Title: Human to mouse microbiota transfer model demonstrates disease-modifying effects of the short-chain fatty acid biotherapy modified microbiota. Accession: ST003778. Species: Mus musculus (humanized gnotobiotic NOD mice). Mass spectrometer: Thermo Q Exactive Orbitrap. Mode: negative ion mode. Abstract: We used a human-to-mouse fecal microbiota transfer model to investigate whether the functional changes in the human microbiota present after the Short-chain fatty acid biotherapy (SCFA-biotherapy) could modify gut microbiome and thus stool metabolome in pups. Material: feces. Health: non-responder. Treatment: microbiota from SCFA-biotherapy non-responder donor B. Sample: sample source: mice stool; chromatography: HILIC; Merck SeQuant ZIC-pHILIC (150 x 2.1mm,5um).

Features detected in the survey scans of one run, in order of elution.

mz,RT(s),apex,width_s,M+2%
218.1114,636,5.5e5,32,-
199.0974,636,4.9e5,49,-
328.1023,636,4.7e5,46,-
329.1351,636,4.5e5,55,-
450.1615,636,3.7e5,8,-
184.0694,636,3.0e5,7,-
202.0347,636,2.5e6,11,-
407.1298,636,2.3e6,15,-
243.1238,636,2.0e6,14,-
142.0507,636,8.1e5,31,-
115.0398,636,7.4e5,27,-
87.0086,636,5.9e5,11,-
294.0978,636,4.8e5,28,-
376.1174,636,4.2e5,9,-
306.1190,637,1.5e6,27,-
211.0719,637,5.7e5,18,-
150.0558,637,4.0e5,34,-
326.0891,637,3.9e5,8,-
181.0868,638,2.8e6,15,-
120.0502,638,2.1e6,16,-
197.1182,638,1.1e6,55,-
121.0581,638,7.7e5,12,-
351.1557,638,4.3e5,12,-
188.1005,638,4.3e5,31,-
180.0524,638,4.1e5,15,-
99.0449,638,3.6e5,6,-
268.0585,639,1.3e6,19,-
167.0018,639,1.1e6,15,-
366.1388,639,9.6e5,12,-
327.1193,639,6.1e5,20,-
343.1024,639,5.5e5,15,-
423.1607,639,5.2e5,19,-
120.5520,639,4.7e5,5,-
87.0449,639,4.6e5,46,-
394.1345,639,4.2e5,20,-
242.1120,640,3.0e6,47,-
431.1090,640,8.4e5,7,-
239.0228,640,6.8e5,15,-
172.0247,640,6.3e5,14,-
123.0557,640,4.1e5,38,-
